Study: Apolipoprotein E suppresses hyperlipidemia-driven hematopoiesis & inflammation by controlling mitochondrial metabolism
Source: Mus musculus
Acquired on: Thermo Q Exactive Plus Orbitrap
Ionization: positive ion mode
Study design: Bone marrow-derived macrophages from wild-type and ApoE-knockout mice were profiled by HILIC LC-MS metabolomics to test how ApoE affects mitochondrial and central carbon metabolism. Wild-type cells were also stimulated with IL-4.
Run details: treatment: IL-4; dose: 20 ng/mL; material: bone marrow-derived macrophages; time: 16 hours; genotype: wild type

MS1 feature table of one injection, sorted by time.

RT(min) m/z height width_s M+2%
8.20 140.068 2.4e7 12 -
8.20 235.165 2.3e7 10 1
8.20 156.042 2.0e7 13 7
8.20 119.089 1.7e7 20 1
8.20 257.147 7.0e6 8 -
8.22 118.083 2.3e6 17 -
8.22 118.082 2.0e6 20 -
8.25 104.107 2.3e7 5 -
8.28 176.139 6.2e7 8 -
8.28 221.186 2.2e6 7 -
8.31 104.107 3.6e7 7 -
8.33 81.045 3.9e6 20 -
8.39 265.112 1.9e7 15 4
8.39 83.060 1.3e7 71 -
8.39 165.054 3.6e6 15 -
8.39 222.055 2.5e6 18 -
8.42 204.123 3.1e8 12 1
8.42 182.081 5.6e7 15 -
8.42 79.990 7.6e6 33 -
8.42 105.042 5.3e6 18 -
8.47 72.081 7.6e6 15 -
8.47 136.076 3.6e6 15 -
8.47 204.113 2.0e6 13 -
8.50 146.165 4.6e6 10 -
8.50 226.105 4.0e6 15 -
8.50 168.044 2.0e6 8 -
8.53 178.024 3.9e6 10 6
8.56 79.990 3.9e7 8 -
8.56 242.079 3.6e7 8 7
8.56 156.042 3.6e6 7 -
8.56 183.005 1.8e6 7 -
8.58 193.998 1.3e7 8 13
8.58 340.055 5.5e6 8 12
8.61 136.940 2.1e8 7 -
8.61 163.978 3.6e7 7 -
8.61 291.975 2.8e6 10 20
8.67 79.990 7.2e7 10 -
8.67 114.893 1.2e7 16 -
8.67 316.920 5.0e6 21 22
8.67 166.951 3.7e6 16 15
8.67 414.897 1.8e6 13 -
8.69 112.896 2.8e7 18 -
8.72 136.940 3.0e8 7 15
8.72 163.978 5.5e7 7 -
8.72 308.849 6.1e6 13 57
8.72 210.872 3.8e6 15 -
8.72 212.870 1.9e6 15 -
8.75 234.917 1.6e8 13 21
8.75 79.990 8.2e7 16 9
8.75 332.894 7.0e7 13 28
8.75 299.910 5.0e7 13 22
8.75 397.887 1.9e7 13 30
8.75 430.871 1.6e7 11 34
8.75 495.864 8.0e6 11 39
8.75 528.848 6.2e6 11 45
8.75 593.841 3.9e6 11 49
8.75 560.857 3.6e6 13 42
8.75 275.866 3.1e6 18 -
8.75 626.824 2.9e6 11 49
8.75 691.817 2.7e6 11 57
8.75 238.913 2.3e6 13 -
8.75 336.890 2.2e6 11 -
8.75 136.935 2.1e6 15 -
8.75 373.843 1.8e6 15 -
8.78 201.934 1.4e8 16 15
8.78 462.881 5.7e6 13 34
8.78 658.834 2.3e6 13 48
8.80 364.904 1.6e7 15 24
8.80 303.938 3.3e6 8 24
8.83 163.978 6.8e7 8 6
8.83 205.961 1.5e7 10 14
8.83 326.948 7.6e6 16 17
8.83 451.962 3.5e6 11 27
8.83 489.918 2.6e6 11 36
8.83 527.874 2.4e6 13 39
8.86 126.022 2.4e8 18 4
8.86 167.048 1.3e7 18 4
8.86 132.102 9.9e6 13 -
8.86 414.007 4.5e6 8 -
8.89 218.943 1.9e7 7 12
8.89 143.048 1.9e7 15 4
8.89 251.036 1.4e7 10 9
8.89 116.071 8.2e6 10 -
8.89 283.936 7.6e6 7 -
8.89 105.042 7.0e6 5 -
8.89 348.930 5.2e6 7 -
8.89 127.025 5.0e6 18 -
8.89 310.974 3.3e6 5 -
8.89 381.913 2.3e6 7 -
8.89 376.051 2.1e6 8 -
8.89 127.021 1.8e6 13 -
8.91 185.960 4.2e7 7 -
8.91 148.004 3.4e7 8 -
8.91 120.966 2.9e7 7 7
8.91 267.963 1.1e7 5 -
8.91 300.946 9.1e6 7 -
8.91 189.987 4.0e6 7 -
8.91 382.949 3.0e6 5 -
8.91 398.032 2.1e6 5 -
8.91 187.957 2.1e6 5 -
8.91 96.922 2.0e6 7 -
8.94 169.986 6.3e7 7 4
8.94 284.972 4.5e7 7 6
8.94 202.969 4.4e7 7 7
8.94 251.989 3.3e7 7 -
8.94 366.975 1.8e7 8 7
8.94 211.012 1.1e7 7 -
8.94 349.965 6.9e6 7 -
8.94 316.982 5.6e6 7 -
8.94 174.014 5.0e6 7 -
8.94 189.030 3.2e6 7 -
8.94 256.017 3.2e6 7 -
8.94 260.928 2.7e6 7 -
8.94 160.034 2.2e6 8 -
8.94 338.019 1.9e6 7 -
8.97 146.019 7.4e7 7 -
8.97 333.992 2.0e7 7 -
8.97 415.995 1.0e7 7 -
8.97 448.978 9.3e6 7 -
8.97 497.998 7.0e6 7 -
8.97 80.948 6.4e6 11 -
8.97 580.000 5.1e6 7 -
8.97 530.981 4.3e6 7 -
8.97 662.003 3.3e6 7 -
8.97 612.983 2.4e6 8 -
8.97 82.945 1.8e6 15 -
8.97 744.006 1.8e6 5 -
8.99 244.954 1.9e7 15 29
8.99 162.951 5.7e6 16 -
8.99 135.003 2.5e6 18 -
8.99 121.974 1.9e6 11 -
9.02 64.016 1.9e8 10 -
9.02 326.957 9.1e6 16 26
9.02 408.960 5.9e6 18 30
9.02 186.986 3.4e6 13 -
9.02 254.983 2.5e6 39 -
9.05 268.993 9.1e6 145 -
9.05 490.963 4.6e6 18 33
9.08 105.042 1.1e8 10 -
9.08 572.966 2.8e6 24 36
9.08 654.968 2.1e6 23 28
9.10 268.998 4.9e8 144 1
9.10 351.001 2.5e8 144 2
9.10 433.004 1.8e8 142 -
9.10 515.008 1.2e8 142 -
9.10 597.010 8.2e7 140 4
9.10 146.019 7.6e7 24 -
9.10 680.015 1.1e7 139 -
9.10 228.022 9.7e6 145 -
9.13 64.016 2.0e8 8 -
9.13 165.013 3.8e6 148 -
9.13 269.013 2.2e6 16 -
9.18 105.996 6.0e6 20 -
9.21 187.006 2.2e6 31 -
9.27 64.016 2.3e8 11 -
9.29 720.515 3.8e6 42 -
9.29 707.987 1.9e6 44 -
9.35 104.988 2.4e6 21 -
9.37 105.042 1.3e8 26 -
9.37 802.016 8.6e6 42 -
9.37 268.983 4.2e6 144 -
9.37 802.518 3.9e6 42 -
9.37 843.519 3.8e6 41 -
9.37 186.987 3.5e6 37 -
9.37 666.987 1.8e6 49 -
9.37 64.014 1.7e6 20 -
9.40 64.016 2.2e8 7 -
9.40 720.014 8.9e6 49 -
9.40 884.019 4.6e6 42 -
9.46 104.992 2.7e8 80 -
9.46 64.016 2.5e8 7 -
9.46 269.014 2.4e6 23 -
9.46 884.521 2.2e6 41 -
9.48 679.012 5.9e7 86 -
9.48 761.014 4.3e7 86 5
9.48 843.017 2.9e7 85 6
9.48 638.011 7.3e6 47 -
9.48 66.334 3.3e6 85 -
9.48 679.514 2.9e6 42 -
9.48 638.513 2.7e6 47 -
9.48 75.445 2.2e6 73 -
9.48 556.009 2.0e6 51 -
9.51 516.011 1.5e7 142 -
9.51 761.516 3.4e6 47 -
9.54 64.016 2.4e8 10 -
9.54 147.022 3.8e6 148 -
9.59 105.996 5.6e6 31 -
9.62 105.042 1.2e8 11 -
9.62 146.019 7.7e7 20 -
9.70 64.016 2.1e8 10 -
9.70 79.990 7.3e6 16 -
9.70 317.997 4.3e6 15 -
9.70 564.006 2.2e6 13 -
9.76 153.991 5.7e6 15 -
9.76 235.994 4.7e6 15 -
9.76 400.000 2.9e6 15 -
9.76 482.003 2.3e6 15 -
9.76 694.986 1.8e6 54 -
9.78 105.042 1.1e8 21 -
9.78 134.019 1.6e7 15 -
